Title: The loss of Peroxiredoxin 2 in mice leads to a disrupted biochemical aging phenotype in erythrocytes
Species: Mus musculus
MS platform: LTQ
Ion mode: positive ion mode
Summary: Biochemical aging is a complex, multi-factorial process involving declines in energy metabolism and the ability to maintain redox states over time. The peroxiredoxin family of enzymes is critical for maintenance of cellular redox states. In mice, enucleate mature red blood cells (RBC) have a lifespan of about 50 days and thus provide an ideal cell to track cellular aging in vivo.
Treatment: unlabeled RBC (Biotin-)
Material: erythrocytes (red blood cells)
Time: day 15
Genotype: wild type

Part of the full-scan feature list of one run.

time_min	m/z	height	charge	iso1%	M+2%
5.71	677.3	2.2e4	-	-	-
5.71	849.2	2.0e4	-	-	-
5.71	888.3	1.9e4	-	-	-
5.71	906.4	1.8e4	-	-	-
5.71	870.5	1.7e4	-	-	-
5.71	692.7	1.6e4	-	-	-
5.71	320.3	1.6e4	-	-	-
5.71	918.3	1.5e4	-	-	-
5.71	924.1	1.3e4	-	-	-
5.72	801.7	6.6e4	1	57	-
5.72	408.3	5.2e4	-	-	-
5.72	488.6	2.3e4	-	-	-
5.72	663.7	2.2e4	-	-	-
5.72	648.1	2.0e4	-	-	-
5.72	446.4	1.9e4	-	-	-
5.72	719.4	1.8e4	-	-	-
5.72	647.4	1.8e4	-	-	-
5.72	226.2	1.7e4	-	-	-
5.72	673.8	1.6e4	-	-	-
5.72	912.4	1.4e4	-	-	-
5.72	652.4	1.3e4	-	-	-
5.72	731.9	7.9e4	-	-	-
5.72	786.7	6.8e4	-	-	-
5.72	407.5	6.5e4	-	-	-
5.72	463.5	5.2e4	-	-	-
5.72	393.3	3.9e4	-	-	-
5.72	857.6	2.4e4	-	-	-
5.72	903.6	2.3e4	1	80	-
5.72	880.8	2.2e4	-	-	-
5.72	867.6	2.0e4	-	-	-
5.72	665.5	1.7e4	-	-	-
5.72	661.7	1.3e4	-	-	-
5.72	762.7	1.3e4	-	-	-
5.73	795.8	8.4e4	-	-	-
5.73	729.5	8.1e4	-	-	-
5.73	800.6	4.9e4	-	-	-
5.73	336.8	4.3e4	-	-	-
5.73	848.5	3.4e4	-	-	-
5.73	425.4	3.1e4	-	-	-
5.73	759.5	2.9e4	-	-	-
